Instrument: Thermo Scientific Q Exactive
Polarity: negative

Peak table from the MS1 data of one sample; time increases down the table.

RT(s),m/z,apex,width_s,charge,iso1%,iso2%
1011,156.928,2.1e5,9,-,-,-
1011,134.973,1.9e5,8,-,-,-
1011,119.017,1.2e6,1,-,-,-
1011,162.960,5.5e5,7,-,-,-
1011,228.932,2.5e5,5,-,-,-
1012,286.917,2.2e5,6,-,-,-
1012,262.955,1.4e6,10,-,-,-
1012,116.929,1.2e6,5,-,-,-
1012,144.975,5.4e5,10,-,-,-
1012,240.947,3.6e5,8,-,-,-
1012,157.054,2.0e5,13,-,-,-
1013,298.932,7.5e5,13,-,-,-
1013,120.035,3.8e5,11,-,-,-
1013,158.939,2.6e5,3,-,-,-
1013,82.003,2.5e5,4,-,-,-
1013,119.017,1.3e6,2,-,-,-
1013,116.973,1.1e6,3,-,-,-
1013,270.943,7.5e5,8,1,4,-
1013,258.987,6.1e5,11,-,-,-
1013,156.997,4.9e5,2,-,-,-
1013,306.919,1.9e5,6,-,-,-
1013,402.917,1.7e5,7,-,-,-
1014,101.981,7.2e5,2,-,-,-
1014,100.010,4.9e5,28,-,-,-
1014,384.951,3.7e5,9,-,-,-
1014,310.935,3.1e5,6,-,-,-
1014,261.979,2.9e5,13,-,-,-
1014,188.939,2.8e5,7,-,-,-
1014,368.919,2.4e5,5,-,-,-
1014,358.954,2.4e5,8,-,-,-
1014,145.971,2.1e5,4,-,-,-
1014,352.946,8.4e5,10,-,-,-
1014,302.948,4.1e5,9,-,-,-
1014,172.958,1.2e6,6,-,-,-
1014,247.985,5.7e5,11,-,-,-
1014,304.940,4.0e5,9,-,-,-
1014,232.979,3.3e5,5,-,-,-
1014,466.954,3.2e5,8,-,-,-
1014,179.976,2.5e5,12,-,-,-
1014,235.954,1.7e5,4,-,-,-
1015,162.940,3.0e5,4,-,-,-
1015,180.931,2.4e5,6,-,-,-
1015,330.989,2.1e5,6,-,-,-
1015,392.938,1.9e5,6,-,-,-
1015,200.955,6.7e5,20,-,-,-
1015,196.994,3.9e5,8,-,-,-
1015,320.914,2.4e5,2,-,-,-
1015,380.935,6.4e5,14,-,-,-
1015,154.947,2.9e5,5,-,-,-
1016,344.959,1.0e6,13,-,-,-
1016,434.949,6.4e5,10,-,-,-
1016,462.938,4.9e5,11,-,-,-
1016,330.964,1.9e5,4,-,-,-
1016,470.925,1.7e5,4,-,-,-
1016,89.024,1.4e6,20,-,-,-
1016,115.076,2.5e5,63,-,-,-
1016,299.006,1.8e5,10,-,-,-
1017,248.986,2.2e5,6,-,-,-
1017,622.917,1.9e5,6,-,-,-
1017,305.198,4.2e5,4,-,-,-
1017,223.150,3.2e5,6,-,-,-
1017,638.947,2.6e5,10,-,-,-
1018,118.970,5.5e5,7,-,-,-
1018,166.984,5.3e5,11,-,-,-
1018,386.943,4.9e5,12,-,-,-
1018,141.966,3.5e5,5,-,-,-
1018,82.003,3.3e5,4,-,-,-
1018,181.086,2.4e5,9,-,-,-
1018,556.945,2.2e5,2,-,-,-
1018,262.875,1.7e5,4,-,-,-
1018,475.950,1.7e5,1,-,-,-
1018,242.965,1.7e5,8,-,-,-
1018,224.999,9.5e5,59,-,-,-
1018,222.911,8.3e5,5,-,-,-
1018,494.970,5.2e5,15,-,-,-
1018,304.849,4.2e5,3,-,-,-
1018,412.967,2.9e5,6,-,-,-
1018,224.015,2.2e5,6,-,-,-
1018,227.005,3.7e5,5,-,-,-
1018,120.017,3.3e5,2,-,-,-
1018,96.940,1.9e5,13,-,-,-
1019,131.083,3.5e5,3,-,-,-
1019,362.982,1.8e5,2,-,-,-
1019,222.914,1.3e6,6,-,-,-
1019,484.920,2.1e5,8,-,-,-
1019,138.988,2.6e5,4,-,-,-
1020,546.473,2.8e5,2,-,-,-
1020,681.961,2.4e5,12,-,-,-
1020,529.970,1.7e5,3,-,-,-
1020,222.916,1.3e6,2,-,-,-
1020,305.195,8.4e5,5,-,-,-
1020,120.017,4.4e5,7,-,-,-
1020,263.150,2.3e5,7,-,-,-
1020,197.049,8.9e5,8,-,-,-
1021,223.129,1.2e6,4,-,-,-
1021,516.952,6.5e5,10,-,-,-
1021,365.964,3.4e5,5,-,-,-
1021,387.275,2.8e5,2,-,-,-
1021,171.028,2.3e5,4,-,-,-
1021,203.033,1.9e5,6,-,-,-
